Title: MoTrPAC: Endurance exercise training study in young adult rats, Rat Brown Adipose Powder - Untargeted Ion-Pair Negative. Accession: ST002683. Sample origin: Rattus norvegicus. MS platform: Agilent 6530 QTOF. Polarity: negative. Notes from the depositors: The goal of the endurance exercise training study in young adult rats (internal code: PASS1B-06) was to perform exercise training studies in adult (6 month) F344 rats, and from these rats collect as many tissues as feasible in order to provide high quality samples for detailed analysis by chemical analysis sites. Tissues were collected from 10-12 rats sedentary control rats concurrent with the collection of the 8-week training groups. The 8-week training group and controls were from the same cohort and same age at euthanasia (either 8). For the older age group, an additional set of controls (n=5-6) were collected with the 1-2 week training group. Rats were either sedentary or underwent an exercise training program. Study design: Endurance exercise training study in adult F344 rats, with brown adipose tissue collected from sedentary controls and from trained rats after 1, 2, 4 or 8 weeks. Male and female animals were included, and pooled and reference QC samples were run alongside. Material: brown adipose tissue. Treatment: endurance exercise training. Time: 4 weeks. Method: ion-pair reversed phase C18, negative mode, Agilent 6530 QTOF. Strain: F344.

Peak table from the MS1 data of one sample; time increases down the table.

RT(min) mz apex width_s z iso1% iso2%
1.65 303.013 8.7e3 18 1 23 -
1.65 444.032 4.2e3 9 - - -
1.65 460.004 2.4e3 10 - - -
1.65 337.956 2.1e3 12 - - -
1.66 383.097 4.9e3 5 - - -
1.66 255.953 2.5e3 11 - - -
1.68 319.984 5.2e3 9 - - -
1.68 352.022 2.4e3 8 - - -
1.68 287.008 2.2e3 18 - - -
1.68 333.120 2.2e3 7 - - -
1.71 243.063 4.3e3 8 - - -
1.71 401.987 2.9e3 10 - - -
1.73 374.996 3.1e3 12 - - -
1.73 245.031 2.7e3 5 - - -
1.73 390.970 2.2e3 6 - - -
1.75 193.023 3.8e3 8 - - -
1.75 269.009 2.8e3 8 - - -
1.76 282.052 5.7e3 4 - - -
1.78 211.001 4.4e3 13 - - -
1.78 263.985 3.6e3 10 - - -
1.78 311.046 3.6e3 10 - - -
1.78 287.960 2.2e3 8 - - -
1.80 328.107 6.7e3 9 - - -
1.80 406.009 6.1e3 10 1 24 -
1.80 401.080 5.0e3 8 - - -
1.80 579.039 2.2e3 10 - - -
1.81 395.062 9.6e3 7 1 21 13
1.81 477.065 7.8e3 8 - - -
1.81 470.039 7.3e3 10 1 26 -
1.81 295.040 6.5e3 7 - - -
1.81 324.006 6.1e3 10 - - -
1.81 495.037 5.2e3 8 1 37 50
1.81 413.035 4.6e3 7 1 19 60
1.81 559.068 4.4e3 8 1 33 -
1.81 484.091 4.3e3 8 - - -
1.81 566.095 4.1e3 8 - - -
1.81 326.003 4.0e3 11 - - -
1.81 570.014 3.6e3 9 - - -
1.81 481.994 3.4e3 13 - - -
1.81 483.082 3.0e3 7 - - -
1.81 648.096 2.8e3 5 - - -
1.81 371.027 2.7e3 6 - - -
1.81 659.043 2.7e3 8 1 60 -
1.81 571.020 2.6e3 9 - - -
1.81 553.048 2.5e3 9 - - -
1.81 666.068 2.2e3 5 - - -
1.83 388.036 1.2e4 10 1 22 13
1.83 488.012 5.4e3 10 1 24 48
1.83 233.021 4.8e3 8 - - -
1.83 312.050 4.2e3 10 - - -
1.83 577.040 4.2e3 8 - - -
1.83 394.053 4.0e3 10 - - -
1.83 464.021 3.7e3 13 - - -
1.83 646.001 3.2e3 11 1 42 -
1.83 653.028 2.8e3 8 - - -
1.83 486.014 2.6e3 13 - - -
1.83 641.072 2.5e3 7 - - -
1.83 584.068 2.5e3 6 - - -
1.85 226.084 1.2e4 11 1 14 -
1.85 563.998 3.9e3 10 - - -
1.85 552.043 3.3e3 12 - - -
1.85 476.059 2.9e3 10 - - -
1.85 408.006 2.8e3 12 - - -
1.85 565.994 2.3e3 18 - - -
1.86 546.024 2.8e3 9 - - -
1.86 483.988 2.8e3 21 - - -
1.88 206.010 3.9e3 23 - - -
1.88 387.028 3.3e3 27 - - -
1.88 628.027 2.4e3 11 - - -
1.91 398.982 8.0e3 19 - - -
1.91 545.016 3.9e3 16 - - -
1.93 146.966 3.9e3 20 - - -
1.93 340.994 2.2e3 8 - - -
1.95 316.979 6.5e3 19 - - -
1.95 392.966 5.7e3 20 - - -
1.95 143.992 4.3e3 20 - - -
1.95 450.923 2.2e3 18 - - -
1.96 434.952 3.7e3 17 - - -
1.96 505.001 2.7e3 17 - - -
1.98 463.013 9.1e3 18 - - -
1.98 236.971 6.4e3 21 1 21 20
1.98 422.999 3.6e3 17 - - -
1.98 714.959 2.5e3 12 1 50 -
1.98 578.962 2.2e3 16 - - -
1.99 400.980 4.1e3 18 - - -
1.99 305.024 3.8e3 19 - - -
1.99 492.956 3.5e3 13 1 33 -
1.99 476.966 3.5e3 18 - - -
1.99 516.955 3.3e3 16 1 42 -
1.99 598.959 2.8e3 16 - - -
1.99 340.996 2.7e3 14 - - -
2.01 381.010 1.2e4 18 1 21 -
2.01 374.992 8.4e3 15 1 17 -
2.01 474.969 7.6e3 18 - - -
2.01 414.977 6.2e3 11 - - -
2.01 321.019 4.6e3 11 - - -
2.01 482.983 3.3e3 19 - - -
2.01 220.009 3.0e3 11 - - -
2.01 674.944 2.3e3 9 - - -
2.03 556.972 8.0e3 17 1 26 -
2.03 456.997 7.4e3 17 - - -
2.03 250.972 7.1e3 12 - - -
2.03 498.981 4.9e3 14 - - -
2.03 416.975 4.8e3 15 - - -
2.03 638.974 4.6e3 16 1 42 56
2.03 592.939 4.1e3 13 1 37 -
2.03 334.973 3.9e3 14 - - -
2.03 621.001 3.8e3 16 - - -
2.03 252.968 3.8e3 12 - - -
2.03 451.038 3.3e3 9 - - -
2.03 510.935 3.1e3 17 - - -
2.03 508.941 3.0e3 6 - - -
2.03 408.963 2.8e3 11 - - -
2.03 656.953 2.7e3 17 - - -
2.03 560.999 2.5e3 10 - - -
2.03 232.869 2.5e3 13 - - -
2.03 654.963 2.5e3 9 - - -
2.03 632.954 2.3e3 15 - - -
2.03 374.927 2.3e3 14 - - -
2.04 375.022 7.5e3 10 - - -
2.04 332.975 6.4e3 11 - - -
2.04 293.051 5.1e3 8 - - -
2.04 496.977 4.9e3 9 - - -
2.04 572.964 4.2e3 11 - - -
2.04 490.966 4.1e3 10 - - -
2.04 492.962 3.8e3 8 - - -
2.04 233.000 3.0e3 11 - - -
2.04 318.976 2.8e3 20 - - -
2.04 720.972 2.6e3 17 - - -
2.04 217.854 2.5e3 22 - - -
2.04 369.038 2.2e3 6 - - -
2.04 703.004 2.2e3 15 - - -
2.06 397.005 9.7e3 11 1 19 -
2.06 315.003 5.6e3 9 - - -
2.06 293.021 4.5e3 11 - - -
2.06 479.004 4.2e3 9 - - -
2.06 576.947 2.8e3 19 - - -
2.06 296.901 2.7e3 14 - - -
2.06 533.024 2.2e3 6 - - -
2.06 281.997 2.2e3 10 - - -
2.08 539.001 5.7e3 18 - - -
2.08 574.958 3.5e3 11 1 39 -
2.08 562.987 3.4e3 19 - - -
2.08 558.969 3.2e3 18 - - -
2.08 580.983 3.2e3 14 - - -
2.08 394.963 2.6e3 27 - - -
2.08 282.027 2.6e3 11 - - -
2.09 480.985 8.0e3 18 - - -
2.09 627.018 2.7e3 18 - - -
2.13 420.059 5.4e3 7 - - -
2.13 378.010 2.6e3 10 - - -
2.13 284.051 2.4e3 11 - - -
2.16 338.057 7.9e3 10 1 18 -
2.16 356.029 3.6e3 12 - - -
2.18 491.133 6.1e3 10 - - -
2.18 262.070 5.8e3 12 - - -
2.18 427.102 4.6e3 9 1 34 50
2.18 509.105 3.3e3 8 - - -
2.18 598.136 2.8e3 9 - - -
2.18 586.184 2.8e3 6 - - -
2.18 573.134 2.7e3 6 - - -
2.18 497.151 2.4e3 11 - - -
2.19 409.129 9.8e3 9 1 18 -
2.19 562.206 6.1e3 9 1 33 -
2.19 415.147 6.0e3 11 1 27 -
2.19 189.097 5.8e3 8 - - -
2.19 580.169 4.5e3 8 1 29 -
2.19 339.164 3.8e3 7 - - -
2.19 236.004 3.6e3 15 - - -
2.19 548.155 3.1e3 6 1 50 -
2.19 392.152 3.1e3 6 - - -
2.19 715.281 2.5e3 6 - - -
2.19 504.195 2.5e3 6 - - -
2.19 342.173 2.4e3 6 - - -
2.19 361.141 2.4e3 7 - - -
2.19 421.075 2.3e3 8 - - -
2.19 783.222 2.3e3 6 - - -
2.21 480.203 1.2e4 7 1 29 -
2.21 486.221 1.1e4 7 1 22 -
2.21 430.223 1.1e4 7 - - -
2.21 530.190 8.9e3 8 1 26 -
2.21 436.242 8.6e3 7 - - -
2.21 633.278 6.9e3 6 1 32 -
2.21 498.175 6.3e3 7 1 31 49
2.21 405.106 5.4e3 8 - - -
2.21 250.952 4.2e3 11 - - -
2.21 733.245 3.9e3 6 - - -
2.21 683.265 3.8e3 7 1 43 -
2.21 519.120 3.5e3 7 - - -
2.21 520.156 3.3e3 7 - - -
2.21 622.213 3.1e3 13 - - -
2.21 689.282 2.8e3 7 - - -
2.21 108.021 2.7e3 12 - - -
2.21 399.100 2.7e3 6 - - -
2.21 886.318 2.7e3 6 - - -
2.21 644.208 2.5e3 8 - - -
2.21 739.259 2.5e3 5 - - -
2.21 475.154 2.2e3 8 - - -
2.23 304.103 1.2e4 10 1 13 -
2.23 354.083 7.1e3 11 - - -
